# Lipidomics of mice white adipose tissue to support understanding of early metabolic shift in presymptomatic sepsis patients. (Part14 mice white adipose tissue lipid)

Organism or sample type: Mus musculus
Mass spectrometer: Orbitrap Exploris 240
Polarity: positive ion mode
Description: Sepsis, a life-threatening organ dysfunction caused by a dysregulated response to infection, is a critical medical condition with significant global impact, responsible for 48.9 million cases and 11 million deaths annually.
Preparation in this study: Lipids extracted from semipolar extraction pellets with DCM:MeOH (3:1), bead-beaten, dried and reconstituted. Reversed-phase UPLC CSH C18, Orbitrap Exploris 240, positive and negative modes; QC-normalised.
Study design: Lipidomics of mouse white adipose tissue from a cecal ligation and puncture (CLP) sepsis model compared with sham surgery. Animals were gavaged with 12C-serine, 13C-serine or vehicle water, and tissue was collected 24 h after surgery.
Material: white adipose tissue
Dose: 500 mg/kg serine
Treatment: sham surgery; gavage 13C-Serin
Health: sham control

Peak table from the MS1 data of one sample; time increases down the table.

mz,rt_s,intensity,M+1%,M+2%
703.215,634,8.7e5,-,-
223.064,634,7.9e5,-,-
685.436,635,1.1e6,-,-
610.625,635,5.8e5,-,-
983.318,635,4.3e5,-,-
438.379,635,4.1e5,-,-
537.535,636,5.8e5,-,-
288.922,636,3.8e5,-,-
929.254,637,4.9e5,-,-
1073.235,637,1.1e6,-,-
1075.230,637,6.3e5,-,-
794.570,638,1.0e6,-,-
818.279,638,9.6e5,-,-
745.262,638,3.9e5,-,-
685.204,638,3.8e5,-,-
684.204,639,4.5e5,-,-
1010.253,639,3.7e5,-,-
1013.262,640,2.7e6,93,54
1012.261,640,2.6e6,-,-
1011.251,640,4.7e5,-,-
1040.306,641,1.5e6,-,-
949.199,641,7.8e5,91,99
879.247,641,7.7e5,85,-
224.128,642,9.7e5,16,-
1044.297,642,6.2e5,-,-
1007.165,642,3.7e5,68,-
952.196,643,4.2e5,-,-
1042.298,644,1.4e6,-,-
629.454,648,7.8e5,-,-
1040.326,649,1.2e6,-,-
776.235,649,6.2e5,-,-
1039.315,650,6.7e5,-,-
1230.989,650,4.7e5,-,-
1254.188,650,4.6e5,-,-
608.525,651,5.0e6,43,12
862.252,651,2.2e6,87,70
613.481,651,1.6e6,52,15
648.555,651,1.4e6,-,-
1041.330,651,1.2e6,77,-
819.191,651,7.9e5,50,-
